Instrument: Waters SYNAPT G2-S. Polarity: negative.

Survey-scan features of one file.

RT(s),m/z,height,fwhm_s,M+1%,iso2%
33,379.155,9.4e3,23,-,-
33,253.084,2.3e3,11,-,-
33,187.941,1.6e3,20,-,-
33,194.047,4.7e2,20,-,-
33,315.182,4.6e2,23,-,-
36,237.092,3.5e6,17,-,-
36,145.062,2.1e4,9,-,-
36,307.078,1.4e4,9,-,-
36,215.033,1.3e4,17,-,-
36,170.944,1.1e4,9,-,-
36,214.048,7.3e3,9,-,-
36,321.052,5.7e3,12,-,-
36,128.035,3.8e3,12,-,-
36,333.091,3.6e3,9,-,-
36,164.072,3.5e3,14,-,-
36,127.051,2.9e3,9,-,-
36,179.056,2.1e3,14,-,-
36,146.983,1.8e3,17,-,-
36,79.957,1.1e3,20,-,-
36,134.047,9.4e2,17,-,-
36,323.049,8.6e2,12,-,-
39,112.985,3.3e4,9,-,-
39,248.960,2.5e4,9,-,-
39,316.947,1.4e4,14,-,-
39,180.973,1.4e4,9,-,-
39,242.080,5.5e3,12,-,-
39,89.024,5.3e3,12,-,-
39,289.101,5.2e3,9,-,-
39,168.028,4.0e3,20,-,-
39,146.045,3.9e3,17,18,-
39,157.011,3.5e3,9,-,-
39,145.098,3.0e3,12,-,-
39,213.086,2.8e3,9,-,-
39,201.038,1.7e3,20,-,-
39,187.097,1.3e3,17,-,-
39,281.107,1.1e3,17,-,-
39,186.038,1.1e3,17,-,-
39,307.156,9.9e2,23,-,-
39,214.016,4.9e2,26,-,-
39,724.506,4.7e2,32,-,-
39,601.008,4.6e2,18,-,-
42,154.062,6.7e3,15,-,-
42,939.641,3.2e3,18,56,44
42,346.055,3.0e3,15,-,-
42,242.176,2.3e3,15,-,-
42,277.073,1.8e3,23,-,-
42,171.006,1.3e3,26,-,-
42,131.083,1.3e3,20,-,-
42,540.053,1.2e3,21,-,-
42,407.187,1.2e3,15,-,-
42,949.671,8.6e2,23,53,-
42,78.959,7.1e2,12,-,-
42,274.104,5.6e2,12,-,-
42,276.078,5.2e2,9,-,-
42,195.050,4.4e2,26,-,-
45,134.865,7.4e3,26,-,-
45,132.868,7.0e3,26,-,-
45,713.473,3.8e3,21,34,36
45,136.863,3.1e3,29,-,-
45,579.027,1.6e3,29,-,-
45,230.039,4.9e2,15,-,-
45,198.918,4.1e2,12,-,-
48,265.148,1.2e4,12,14,5
48,297.153,3.9e3,12,-,-
48,277.181,7.3e2,12,-,-
54,311.169,2.5e4,14,16,4
54,421.227,5.8e3,17,-,-
54,353.201,1.7e3,17,-,-
54,134.894,1.0e3,17,-,-
54,180.859,4.9e2,17,-,-
54,323.167,4.7e2,14,-,-
57,325.184,4.1e4,17,16,2
57,397.226,1.4e3,14,19,-
57,580.258,1.1e3,11,-,-
57,441.253,8.9e2,20,-,-
57,170.833,7.2e2,17,-,-
57,172.830,6.1e2,20,-,-
57,485.279,5.2e2,11,-,-
57,178.858,4.4e2,17,-,-
57,168.836,4.3e2,20,-,-
62,487.305,6.3e2,55,-,-
62,269.212,4.7e2,64,-,-
62,349.206,4.2e2,17,-,-
65,339.199,5.9e4,17,18,-
65,337.205,1.1e3,20,-,-
65,683.267,1.1e3,49,32,10
65,408.190,4.9e2,14,-,-
65,424.177,4.8e2,17,-,-
68,626.263,2.8e3,40,27,-
68,119.976,4.6e2,49,-,-
71,381.232,1.0e3,15,-,-
71,509.287,8.9e2,17,-,-
71,103.976,4.6e2,37,-,-
74,709.406,9.6e2,12,-,-
74,469.284,4.4e2,18,-,-
77,540.330,1.6e4,12,25,-
77,480.309,9.7e3,12,-,-
77,435.250,7.4e2,12,-,-
80,146.961,2.1e3,218,-,-
80,566.346,8.7e2,9,-,-
86,524.300,1.5e3,14,-,-
97,693.412,4.9e4,9,43,-
97,513.274,6.2e3,20,-,-
100,691.278,4.1e3,26,37,-
103,511.259,2.2e3,9,32,-
106,568.362,6.1e3,9,27,-
106,508.340,3.8e3,9,-,-
106,243.968,4.8e2,184,-,-
109,171.947,5.8e2,160,-,-
112,481.312,2.6e3,9,-,-
126,333.256,2.4e4,12,21,-
129,279.232,6.4e2,12,-,-
144,966.658,5.2e2,67,-,-
149,178.880,2.5e3,189,-,-
155,465.304,1.0e4,12,23,-
155,174.002,7.9e2,166,-,-
155,736.480,6.0e2,163,-,-
158,505.335,5.5e3,9,-,-
164,255.233,5.4e3,9,16,-
164,355.158,3.0e3,15,-,-
164,356.162,1.2e3,15,-,-
167,561.380,1.0e4,9,-,-
167,495.309,5.9e3,9,-,-
170,89.024,8.5e2,166,-,-
178,180.878,1.2e3,183,-,-
181,247.809,7.2e2,169,-,-
184,740.492,7.7e2,203,-,-
187,201.038,4.8e2,171,-,-
193,714.478,5.1e2,38,-,-
207,267.144,4.1e2,67,-,-
210,309.146,8.4e2,218,25,-
210,715.472,7.5e2,67,-,-
210,805.409,4.9e2,160,-,-
213,224.999,6.5e2,169,-,-
219,279.163,4.4e2,140,-,-
222,288.139,1.3e3,163,-,-
222,791.489,5.2e2,90,-,-
225,353.214,8.1e2,111,30,-
225,723.501,6.3e2,134,-,-
225,299.259,5.8e2,64,-,-
225,154.974,5.7e2,73,-,-
225,381.173,4.2e2,96,-,-
228,283.264,1.2e4,14,21,-
228,383.189,8.1e3,14,37,8
228,293.177,5.0e3,105,22,-
228,501.313,4.1e3,53,25,6
228,309.172,1.6e3,70,19,-
228,235.101,1.4e3,58,-,-
228,407.187,1.3e3,90,24,12
228,341.200,1.1e3,20,-,-
228,281.249,9.3e2,76,-,-
228,1063.648,8.9e2,67,59,-
228,473.281,7.7e2,43,-,-
228,271.228,7.7e2,61,-,-
228,351.251,7.4e2,17,-,-
228,236.105,7.4e2,61,-,-
228,381.245,7.2e2,55,-,-
228,367.230,6.3e2,61,-,-
228,505.336,6.2e2,58,45,-
228,788.974,5.8e2,67,-,-
228,297.244,5.7e2,61,-,-
228,335.225,5.6e2,73,38,-
228,491.342,5.5e2,61,-,-
228,515.329,5.3e2,58,38,-
228,412.192,5.2e2,38,-,-
228,949.670,5.0e2,119,-,-
228,381.195,4.7e2,29,-,-
228,468.217,4.6e2,20,40,-
228,394.175,4.6e2,34,-,-
228,457.317,4.4e2,47,-,-
228,421.226,4.2e2,67,-,-
228,395.261,4.2e2,43,-,-
231,837.479,1.4e3,119,-,-
231,248.960,1.0e3,186,-,-
231,180.973,5.7e2,82,-,-
242,838.482,8.6e2,67,-,-
245,221.083,8.2e2,82,-,-
245,714.476,6.6e2,122,-,-
251,233.154,4.3e2,151,-,-
254,817.503,1.4e3,15,64,-
257,341.202,8.8e2,21,-,-
257,966.659,5.8e2,108,-,-
271,805.116,4.5e2,140,-,-
277,283.162,2.3e3,67,27,-
280,769.223,3.6e3,18,37,-
297,722.235,3.6e3,9,57,-
297,795.229,8.1e2,14,42,-
300,383.050,2.0e3,99,-,-
303,819.221,2.8e3,15,44,-
303,745.279,2.3e3,12,56,-
303,384.053,9.2e2,73,-,-
306,838.178,9.2e2,99,-,-
306,848.237,7.7e2,9,-,-
306,116.886,5.8e2,157,-,-
309,748.241,5.1e3,12,41,-
309,688.242,3.0e3,9,-,-
309,1063.261,7.8e2,99,62,39
309,942.300,4.3e2,128,-,-
309,962.298,4.2e2,99,56,-
312,327.071,6.9e2,44,-,-
